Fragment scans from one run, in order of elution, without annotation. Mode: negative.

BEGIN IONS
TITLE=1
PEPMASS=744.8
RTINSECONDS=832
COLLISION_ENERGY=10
255.2 60
281.3 100
281.7 7
283.2 6
435.0 16
447.0 8
453.1 16
461.0 7
462.3 23
474.9 17
479.0 8
480.2 38
506.3 14
507.0 6
560.8 22
624.8 15
744.4 24
744.8 25
END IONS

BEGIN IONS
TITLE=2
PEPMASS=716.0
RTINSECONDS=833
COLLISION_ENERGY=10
253.2 32
255.2 28
281.2 52
407.9 16
427.9 16
431.9 24
452.2 20
480.0 16
491.9 36
507.9 28
512.0 100
535.8 24
551.9 18
636.0 50
695.9 44
697.8 24
715.9 40
716.4 42
END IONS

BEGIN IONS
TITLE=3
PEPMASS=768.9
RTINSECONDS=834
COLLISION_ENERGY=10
255.2 100
305.2 53
383.0 48
439.0 38
448.9 32
454.9 55
476.9 35
480.3 32
516.9 30
524.9 39
544.9 45
585.0 41
604.9 32
623.0 31
668.9 66
718.4 37
748.9 30
768.9 99
END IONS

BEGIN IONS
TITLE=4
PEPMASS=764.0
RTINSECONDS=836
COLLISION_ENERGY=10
253.3 34
326.2 47
405.9 38
492.0 44
511.9 38
514.0 44
539.9 34
559.9 38
563.5 50
579.9 45
598.0 45
603.9 52
624.0 34
683.8 39
704.5 67
717.4 66
744.0 69
763.8 100
END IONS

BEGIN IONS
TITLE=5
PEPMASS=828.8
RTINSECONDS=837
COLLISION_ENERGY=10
255.2 30
305.3 100
307.2 16
309.0 14
338.9 25
353.0 16
365.4 13
414.0 23
424.9 13
460.9 16
544.9 25
564.9 13
604.9 22
622.8 17
625.0 19
729.0 37
768.4 55
769.0 29
END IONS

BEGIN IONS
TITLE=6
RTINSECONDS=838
701.2 5
718.8 34
745.0 40
778.9 100
794.5 4
804.9 79
END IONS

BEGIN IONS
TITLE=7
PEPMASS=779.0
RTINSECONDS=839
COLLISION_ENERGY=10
255.2 100
255.7 4
256.2 25
331.3 4
362.9 4
429.0 5
462.2 16
480.2 33
481.2 14
497.1 4
507.1 5
514.9 4
552.8 7
554.9 6
574.8 6
718.4 40
718.9 5
719.4 59
END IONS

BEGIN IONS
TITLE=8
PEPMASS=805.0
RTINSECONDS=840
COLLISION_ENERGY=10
255.3 100
255.6 6
256.3 32
281.2 45
281.4 14
282.2 19
283.3 10
431.5 8
456.9 5
480.2 10
481.2 15
485.0 7
501.0 7
506.2 22
507.2 10
744.4 41
745.5 59
805.0 7
END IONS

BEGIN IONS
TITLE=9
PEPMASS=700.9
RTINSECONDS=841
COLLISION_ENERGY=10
255.2 67
281.3 100
305.0 38
385.0 12
417.0 25
432.9 12
436.2 67
436.4 92
448.9 62
456.9 46
477.1 88
496.9 17
501.0 33
581.0 25
592.9 25
681.0 17
700.9 17
701.2 33
END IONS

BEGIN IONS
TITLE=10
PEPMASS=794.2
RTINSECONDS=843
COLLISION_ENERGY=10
255.3 44
281.2 66
305.3 9
315.1 10
331.3 38
376.0 16
415.1 9
462.3 8
480.2 26
490.0 16
506.2 16
519.9 12
522.0 27
527.8 15
537.8 17
582.0 8
744.4 100
773.9 13
END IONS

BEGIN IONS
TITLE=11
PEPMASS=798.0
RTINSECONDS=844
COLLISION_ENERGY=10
309.3 37
321.1 26
335.2 24
363.3 24
367.0 26
510.0 26
554.0 26
567.9 37
570.2 29
572.0 29
573.9 47
598.1 25
657.9 25
717.9 29
737.8 26
777.9 44
780.0 35
797.9 100
END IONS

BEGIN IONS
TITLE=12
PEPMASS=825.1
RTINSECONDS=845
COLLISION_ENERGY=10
478.9 23
481.3 25
485.0 21
514.9 37
536.9 21
542.9 31
551.0 46
580.9 29
582.8 30
653.0 23
660.9 25
664.9 25
678.9 27
704.9 23
719.4 53
724.9 20
806.9 28
824.9 100
END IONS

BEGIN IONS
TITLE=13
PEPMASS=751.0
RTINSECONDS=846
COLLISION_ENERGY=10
303.1 22
305.2 20
382.9 23
466.9 27
486.9 27
488.9 24
497.0 21
524.9 22
527.0 65
547.0 45
566.9 38
587.0 27
644.9 24
650.9 44
690.9 32
710.8 23
730.9 27
750.9 100
END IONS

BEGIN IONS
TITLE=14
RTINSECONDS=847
418.8 3
702.3 7
718.6 46
745.1 16
778.8 100
790.8 3
804.9 83
END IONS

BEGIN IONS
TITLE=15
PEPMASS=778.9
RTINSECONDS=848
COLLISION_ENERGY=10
255.2 100
405.0 4
471.1 6
480.3 48
481.3 4
487.0 3
718.4 68
778.9 6
END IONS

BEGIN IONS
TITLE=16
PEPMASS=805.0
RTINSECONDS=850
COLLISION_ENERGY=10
255.3 34
281.2 53
385.1 4
473.0 13
480.2 26
506.2 7
744.4 100
745.4 23
END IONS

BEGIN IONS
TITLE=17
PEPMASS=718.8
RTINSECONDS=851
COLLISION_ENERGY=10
255.2 100
255.8 8
418.9 18
469.0 16
475.0 8
491.0 16
515.9 12
518.9 6
535.0 16
578.8 14
718.4 35
718.6 12
END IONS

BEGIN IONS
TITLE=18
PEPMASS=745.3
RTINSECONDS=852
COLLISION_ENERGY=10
255.2 68
256.2 55
281.2 100
282.3 45
349.1 23
397.1 18
451.0 26
472.9 22
480.3 28
506.2 17
544.9 47
558.9 17
597.0 20
644.8 30
664.9 32
685.1 18
744.9 35
745.4 83
END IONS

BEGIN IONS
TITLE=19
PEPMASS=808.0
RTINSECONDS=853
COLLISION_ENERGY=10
255.2 100
256.3 47
346.2 33
415.9 28
426.0 84
439.1 23
447.9 42
483.9 63
502.0 28
509.2 58
557.9 42
645.9 35
702.3 28
747.4 51
748.0 49
748.4 40
787.9 28
807.8 98
END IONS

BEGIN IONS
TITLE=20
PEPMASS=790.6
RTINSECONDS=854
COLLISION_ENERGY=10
255.2 37
255.5 6
283.4 6
349.1 3
363.0 3
403.1 9
403.4 6
474.3 17
492.3 100
492.7 5
527.0 6
564.9 4
584.9 5
607.0 5
627.0 6
646.9 4
710.9 8
730.4 90
END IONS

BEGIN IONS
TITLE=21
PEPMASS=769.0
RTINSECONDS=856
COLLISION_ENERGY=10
341.0 44
344.9 40
455.0 53
459.0 69
465.0 91
481.0 100
484.9 40
494.8 62
499.0 40
561.0 51
562.9 62
585.0 44
588.8 44
602.9 53
608.9 42
626.8 47
688.8 76
768.9 96
END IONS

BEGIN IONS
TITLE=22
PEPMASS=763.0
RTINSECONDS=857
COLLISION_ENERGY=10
391.0 32
406.2 31
408.9 31
459.0 43
464.3 56
492.2 28
498.9 28
556.9 28
558.9 30
578.9 47
598.9 39
618.9 32
642.9 64
682.9 28
702.8 56
716.5 51
722.9 30
762.9 100
END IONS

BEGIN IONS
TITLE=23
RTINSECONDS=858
718.7 25
744.9 20
778.9 100
791.1 4
795.1 5
805.0 89
END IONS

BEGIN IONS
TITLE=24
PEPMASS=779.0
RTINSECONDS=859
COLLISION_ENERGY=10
227.3 5
255.2 100
255.6 5
256.2 26
335.2 6
439.0 6
441.0 5
480.2 39
481.2 20
489.0 7
515.0 5
574.9 5
592.9 5
698.9 8
718.4 32
719.4 36
738.8 6
778.9 10
END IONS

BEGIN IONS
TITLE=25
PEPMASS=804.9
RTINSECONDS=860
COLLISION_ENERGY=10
255.2 84
255.8 4
256.2 8
281.3 100
281.7 28
282.2 4
391.2 4
480.2 24
506.2 20
507.3 5
510.9 6
540.9 5
577.0 4
724.8 4
744.4 91
745.4 32
END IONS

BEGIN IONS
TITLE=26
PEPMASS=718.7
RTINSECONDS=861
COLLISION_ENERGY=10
255.3 100
399.0 3
429.0 19
433.1 5
459.0 4
472.9 15
480.1 16
487.0 9
514.8 4
541.9 3
552.9 3
554.9 14
570.9 13
718.4 4
718.6 13
718.9 23
END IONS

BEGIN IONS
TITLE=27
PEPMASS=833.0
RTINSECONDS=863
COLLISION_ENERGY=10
255.2 6
281.2 79
282.3 15
283.3 42
309.3 100
404.9 7
469.0 7
490.2 9
506.3 11
508.2 34
508.9 15
509.2 13
563.0 5
568.9 9
588.9 18
772.4 59
773.4 14
832.8 15
END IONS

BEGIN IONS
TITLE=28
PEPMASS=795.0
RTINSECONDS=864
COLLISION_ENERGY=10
256.3 33
363.0 100
381.0 83
385.1 83
402.9 44
444.9 33
461.0 56
478.9 33
499.1 56
542.9 56
568.9 50
614.9 78
626.9 67
650.9 56
695.0 44
734.9 89
775.1 61
794.8 89
END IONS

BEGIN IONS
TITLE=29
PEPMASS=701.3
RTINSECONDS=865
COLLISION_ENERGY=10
281.3 34
349.1 29
387.0 31
417.0 44
436.2 41
437.2 50
454.9 27
476.9 46
496.9 30
536.9 34
580.9 33
600.9 38
620.9 42
640.9 48
660.9 30
680.9 62
700.9 100
701.4 27
END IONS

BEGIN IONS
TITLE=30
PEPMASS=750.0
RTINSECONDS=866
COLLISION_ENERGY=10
227.2 18
255.4 15
331.3 73
375.0 15
378.0 22
446.1 22
464.2 28
477.2 15
480.0 14
525.9 20
546.0 17
586.0 23
649.9 28
669.9 49
690.4 61
709.9 19
730.0 36
750.0 100
END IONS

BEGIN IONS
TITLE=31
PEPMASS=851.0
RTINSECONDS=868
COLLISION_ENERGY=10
376.9 29
397.0 35
475.0 31
506.9 40
518.9 33
555.0 35
556.9 30
585.0 49
586.9 41
606.9 42
610.9 40
626.8 100
650.9 30
744.4 91
745.4 50
750.9 44
791.0 49
850.9 64
END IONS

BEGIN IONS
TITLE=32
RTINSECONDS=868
319.2 3
358.6 7
410.4 4
419.0 4
434.9 4
701.1 8
718.8 50
730.9 12
745.3 29
763.6 7
769.2 5
778.9 95
791.0 15
805.5 100
824.8 4
833.0 5
852.6 4
END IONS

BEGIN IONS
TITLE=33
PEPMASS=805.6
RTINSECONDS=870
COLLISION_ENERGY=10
255.3 23
255.7 6
256.2 22
281.2 43
282.2 17
282.7 4
309.3 4
480.2 14
481.3 28
506.2 13
507.3 17
745.4 100
END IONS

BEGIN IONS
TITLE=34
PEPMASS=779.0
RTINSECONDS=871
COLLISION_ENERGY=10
255.3 100
256.2 31
409.2 23
427.0 7
462.9 5
467.0 11
480.3 44
514.9 5
555.0 6
560.9 3
659.0 8
718.4 42
719.0 4
719.4 6
758.8 5
778.8 6
END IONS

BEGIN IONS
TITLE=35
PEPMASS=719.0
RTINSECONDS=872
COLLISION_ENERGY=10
255.3 100
256.2 26
390.9 21
399.0 24
416.9 32
418.9 22
431.1 21
451.0 22
472.8 19
494.9 35
534.9 20
550.9 21
554.9 34
558.9 23
598.9 42
618.9 24
658.9 37
718.9 88
END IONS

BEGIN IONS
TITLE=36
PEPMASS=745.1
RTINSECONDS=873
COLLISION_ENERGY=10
255.2 97
281.2 59
282.2 49
386.9 56
429.0 90
481.1 67
496.9 72
500.9 80
505.0 44
511.0 52
520.9 46
560.9 64
581.0 48
664.9 64
684.9 100
724.9 52
744.9 87
745.4 87
END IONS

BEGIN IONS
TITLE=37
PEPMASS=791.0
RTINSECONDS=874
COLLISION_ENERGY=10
255.2 61
256.3 15
316.9 9
403.2 26
413.0 6
474.2 13
475.0 7
475.3 7
492.3 100
492.9 8
493.3 17
520.9 6
571.0 8
586.9 6
730.4 33
731.4 21
750.9 8
790.9 15
END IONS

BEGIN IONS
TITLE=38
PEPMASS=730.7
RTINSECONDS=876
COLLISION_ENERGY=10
255.2 96
391.0 27
403.1 51
466.9 18
474.3 23
482.9 19
487.0 15
492.2 100
504.9 17
506.9 15
516.8 23
526.9 27
570.9 15
610.9 28
670.9 34
710.9 26
730.4 45
730.9 29
END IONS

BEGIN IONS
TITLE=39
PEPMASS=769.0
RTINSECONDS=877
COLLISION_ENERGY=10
347.1 19
405.0 24
476.9 36
480.9 19
505.0 24
544.9 22
560.9 19
564.9 23
582.9 33
588.9 19
608.9 30
624.9 23
628.9 35
644.9 23
688.9 43
728.9 27
748.9 39
768.9 100
END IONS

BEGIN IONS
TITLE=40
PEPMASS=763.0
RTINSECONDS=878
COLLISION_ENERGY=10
403.0 26
413.0 30
428.9 31
464.3 29
518.9 32
534.9 28
536.9 38
538.9 32
579.0 44
582.9 30
595.0 26
618.9 27
642.9 43
682.9 40
702.8 32
716.5 60
742.9 55
762.9 100
END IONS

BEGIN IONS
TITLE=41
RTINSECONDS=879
315.0 3
359.1 6
456.0 5
718.3 21
731.3 5
745.5 26
762.0 5
778.9 100
790.9 15
805.4 74
832.8 4
END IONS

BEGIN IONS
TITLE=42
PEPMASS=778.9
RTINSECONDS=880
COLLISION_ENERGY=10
255.2 100
255.6 7
426.9 5
429.9 5
448.9 4
480.2 56
481.2 11
595.0 6
618.8 4
638.9 4
659.1 10
718.4 88
719.4 21
END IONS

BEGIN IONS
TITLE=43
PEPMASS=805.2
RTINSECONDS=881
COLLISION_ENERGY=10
224.1 6
255.2 35
255.8 11
256.2 19
281.2 26
282.2 7
425.1 12
463.2 10
475.0 11
480.2 6
481.2 41
489.4 5
497.0 9
500.9 11
601.0 9
744.5 11
745.4 100
746.2 9
END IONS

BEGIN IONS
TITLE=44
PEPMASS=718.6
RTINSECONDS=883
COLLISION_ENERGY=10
255.2 100
299.0 4
337.1 4
406.9 10
451.1 5
475.0 8
480.2 12
494.9 5
508.9 5
532.9 4
535.0 7
555.0 5
595.0 4
618.9 4
639.0 4
698.8 6
718.4 17
718.9 22
END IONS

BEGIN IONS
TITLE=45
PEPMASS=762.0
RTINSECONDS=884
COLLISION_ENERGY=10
344.9 13
387.2 32
405.2 40
406.0 18
464.2 25
466.3 17
472.0 14
588.0 13
598.0 13
618.0 17
641.9 18
661.9 24
702.4 14
715.5 100
716.4 21
741.9 13
761.9 35
762.3 16
END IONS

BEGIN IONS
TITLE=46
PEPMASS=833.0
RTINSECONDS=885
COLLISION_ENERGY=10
255.2 5
281.2 44
282.3 7
283.3 25
309.3 100
310.3 20
349.0 8
468.8 8
506.2 5
508.2 73
509.2 9
524.9 5
530.9 11
772.4 85
772.7 14
773.4 29
832.8 4
END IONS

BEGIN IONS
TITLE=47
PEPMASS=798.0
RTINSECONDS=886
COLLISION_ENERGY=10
336.3 20
376.0 40
452.9 70
462.0 25
614.0 50
634.0 100
737.9 25
777.9 85
797.8 35
END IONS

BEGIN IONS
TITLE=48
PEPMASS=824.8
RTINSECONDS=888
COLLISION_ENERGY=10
255.2 51
404.9 30
471.0 26
480.2 32
480.9 26
508.3 40
508.9 27
580.9 29
620.9 34
660.9 32
676.9 36
704.8 27
718.4 100
744.9 31
764.9 38
784.9 25
804.9 51
824.9 46
END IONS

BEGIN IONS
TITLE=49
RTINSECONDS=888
322.9 5
341.6 5
358.6 11
382.9 10
405.0 5
718.9 30
730.7 6
745.0 39
764.8 11
772.6 5
778.9 100
790.9 39
805.4 95
833.1 8
859.2 3
END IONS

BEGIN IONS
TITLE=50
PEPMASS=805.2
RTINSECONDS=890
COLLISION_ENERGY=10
255.3 32
256.2 15
281.3 33
282.2 21
386.9 4
390.0 6
463.0 5
480.3 16
481.2 27
488.1 5
506.3 19
506.9 5
507.2 21
509.0 6
525.0 4
645.0 7
724.8 7
745.4 100
END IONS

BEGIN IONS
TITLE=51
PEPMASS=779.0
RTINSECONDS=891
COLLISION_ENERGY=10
255.2 100
255.6 8
256.2 22
375.0 8
397.0 8
454.9 9
480.3 31
481.2 34
487.1 9
552.9 8
573.0 15
585.2 18
595.0 10
659.0 16
718.4 37
719.4 48
759.0 13
778.9 13
END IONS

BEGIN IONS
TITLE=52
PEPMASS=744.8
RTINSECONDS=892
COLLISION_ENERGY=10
255.2 100
281.2 100
283.3 9
335.9 11
361.0 11
437.2 11
443.0 8
474.9 11
491.0 16
498.8 11
535.9 13
578.9 9
624.9 21
644.9 15
665.0 10
704.9 9
744.4 26
744.9 50
END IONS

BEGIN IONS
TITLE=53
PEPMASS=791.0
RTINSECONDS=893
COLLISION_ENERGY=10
255.2 32
256.3 25
377.0 7
403.2 16
466.3 17
474.2 17
475.1 18
492.3 100
493.3 26
496.9 12
526.9 10
565.0 7
626.9 19
666.9 9
730.4 60
731.4 27
770.9 6
790.8 12
END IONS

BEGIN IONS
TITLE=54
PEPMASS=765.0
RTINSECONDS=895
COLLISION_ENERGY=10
331.0 53
347.0 49
451.0 48
466.3 59
496.9 43
500.9 54
510.9 37
540.9 35
561.0 55
565.0 39
580.9 55
601.0 52
644.9 78
665.0 41
704.5 34
724.8 48
744.9 58
764.9 100
END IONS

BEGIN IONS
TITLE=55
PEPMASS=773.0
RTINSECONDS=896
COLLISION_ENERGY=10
281.2 43
283.3 41
309.2 85
442.9 47
465.0 38
467.0 50
528.9 100
548.9 54
589.0 42
632.9 43
648.9 45
652.9 48
672.9 43
692.9 41
712.9 51
732.9 43
752.9 60
772.9 98
END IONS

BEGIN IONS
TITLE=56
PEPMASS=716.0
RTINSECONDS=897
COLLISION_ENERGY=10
255.2 29
281.3 34
367.1 16
370.9 18
433.9 16
482.0 20
511.9 30
527.9 16
532.0 19
549.9 16
552.0 24
572.0 16
575.9 17
611.9 22
615.9 23
675.9 44
696.0 45
715.9 100
END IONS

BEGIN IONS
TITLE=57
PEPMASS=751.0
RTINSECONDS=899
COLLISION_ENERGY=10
417.0 39
441.2 31
447.0 47
451.0 43
455.0 27
457.0 37
461.0 28
479.0 27
486.9 32
505.0 26
526.9 47
546.9 30
566.8 26
571.0 37
586.9 27
613.0 29
691.4 39
750.9 100
END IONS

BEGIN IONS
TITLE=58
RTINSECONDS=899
321.2 4
342.8 6
387.7 3
539.8 5
702.4 7
718.8 42
730.8 4
745.3 56
764.8 9
778.8 95
790.9 33
805.4 100
825.1 7
832.5 5
END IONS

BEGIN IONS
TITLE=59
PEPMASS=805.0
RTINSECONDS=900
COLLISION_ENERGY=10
255.3 68
255.5 9
256.2 24
281.3 59
282.3 10
431.0 12
464.9 14
480.2 18
500.9 14
506.3 33
521.0 14
540.9 13
598.9 24
600.8 17
630.9 10
744.5 94
745.4 100
804.8 11
END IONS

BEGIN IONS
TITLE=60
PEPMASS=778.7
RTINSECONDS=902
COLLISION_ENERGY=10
255.2 100
255.6 13
255.8 10
480.2 45
480.8 3
491.0 6
639.0 3
718.4 90
718.8 8
END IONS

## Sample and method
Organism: Mus musculus
MS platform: ABI Sciex 5500 QTrap
Sample: method: precursor scan 255, negative mode, C18; time: embryonic day 18.5; material: embryonic eye lens; genotype: Gpx4 knockout; sample source: Eye lens tissue
Data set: Deficiency in glutathione peroxidase 4 (GPX4) results in abnormal lens development and newborn cataract
